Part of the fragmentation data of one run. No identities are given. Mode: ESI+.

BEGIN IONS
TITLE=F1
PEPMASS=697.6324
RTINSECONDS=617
680.328 999
435.172 910
569.303 870
652.305 671
681.348 644
654.356 452
433.130 431
551.367 396
269.019 369
679.333 348
552.333 281
682.320 274
381.138 269
678.332 256
553.346 238
571.422 233
324.065 214
570.265 162
END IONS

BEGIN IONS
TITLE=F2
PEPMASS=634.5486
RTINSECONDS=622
535.228 999
449.205 722
322.154 628
435.231 595
521.206 580
421.226 413
336.137 304
463.187 260
536.247 240
450.204 170
562.225 162
349.144 150
436.244 137
218.095 111
522.276 101
606.252 97
465.211 95
337.151 92
END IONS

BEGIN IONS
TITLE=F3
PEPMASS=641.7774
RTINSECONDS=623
513.330 999
596.335 995
624.320 816
495.298 433
597.326 417
514.297 284
494.327 243
625.337 206
382.288 204
496.326 177
407.180 145
409.278 101
580.338 77
598.286 75
383.279 70
361.149 61
515.316 59
325.104 56
END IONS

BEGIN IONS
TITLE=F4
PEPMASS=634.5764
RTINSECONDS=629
521.229 999
336.141 777
549.254 507
308.118 486
421.203 370
449.241 225
522.227 203
550.260 105
337.144 103
218.119 100
354.189 62
309.084 57
326.109 38
422.142 31
590.244 28
236.077 25
219.058 21
196.108 21
END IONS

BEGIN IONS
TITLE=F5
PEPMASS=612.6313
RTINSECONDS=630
196.087 999
214.072 451
499.210 311
399.137 213
584.277 198
186.129 188
197.088 123
500.192 113
427.229 82
286.105 65
528.296 49
215.047 44
400.184 41
445.108 40
585.212 39
168.072 36
416.784 30
417.227 27
END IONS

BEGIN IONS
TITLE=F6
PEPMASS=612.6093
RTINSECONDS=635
196.104 999
499.260 361
214.123 330
399.176 286
584.270 163
186.082 123
197.127 99
585.214 84
427.169 68
168.089 55
428.133 51
500.187 50
417.093 49
215.099 40
400.084 36
314.085 31
445.219 31
286.060 30
END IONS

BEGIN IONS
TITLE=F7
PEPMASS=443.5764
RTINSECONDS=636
425.262 999
167.033 482
426.242 240
424.361 98
168.045 67
277.206 42
427.271 36
169.046 30
152.984 29
195.049 24
235.043 23
317.207 22
249.109 22
223.150 22
275.066 18
257.175 18
315.134 17
408.266 16
END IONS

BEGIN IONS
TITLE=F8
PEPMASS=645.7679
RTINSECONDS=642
628.324 999
303.302 494
627.407 366
629.326 310
428.299 255
218.106 218
359.288 197
377.333 134
610.334 121
363.122 119
499.346 108
304.245 108
269.112 100
481.281 92
429.332 89
410.329 82
341.265 79
360.290 76
END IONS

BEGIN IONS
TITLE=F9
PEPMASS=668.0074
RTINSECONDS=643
650.349 999
622.352 993
539.360 795
623.337 444
521.335 400
624.365 336
651.318 324
540.350 263
541.316 240
652.269 206
479.325 176
522.325 131
580.347 129
391.185 124
523.360 103
520.314 84
552.335 79
625.351 76
END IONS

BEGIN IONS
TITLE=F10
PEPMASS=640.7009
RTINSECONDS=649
196.086 999
214.113 502
527.247 433
427.156 222
197.130 94
612.215 93
528.233 71
314.201 64
186.164 62
428.148 58
445.232 55
215.097 48
613.271 32
399.108 31
429.229 28
268.153 21
444.966 20
409.197 20
END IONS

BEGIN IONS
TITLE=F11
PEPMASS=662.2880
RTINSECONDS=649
549.249 999
336.142 951
449.204 326
550.256 202
337.150 191
643.303 185
218.105 129
354.162 124
642.333 87
450.248 52
429.362 41
236.113 38
496.284 37
338.193 35
303.296 35
232.142 33
219.168 33
551.248 33
END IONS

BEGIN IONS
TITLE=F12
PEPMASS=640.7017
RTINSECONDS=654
196.095 999
214.115 433
527.249 337
427.222 311
612.198 123
528.282 116
197.130 100
428.276 69
186.115 66
314.208 63
215.148 57
445.158 46
399.207 43
613.338 34
612.367 30
622.323 29
512.233 28
315.076 25
END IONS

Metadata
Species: Fungi
Acquired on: amaZon X
Preparation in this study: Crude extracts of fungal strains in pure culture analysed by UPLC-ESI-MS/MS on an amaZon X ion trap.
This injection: setting: root endosphere isolate; material: crude extract of pure fungal culture; method: UPLC-ESI-MS/MS, amaZon X
Study: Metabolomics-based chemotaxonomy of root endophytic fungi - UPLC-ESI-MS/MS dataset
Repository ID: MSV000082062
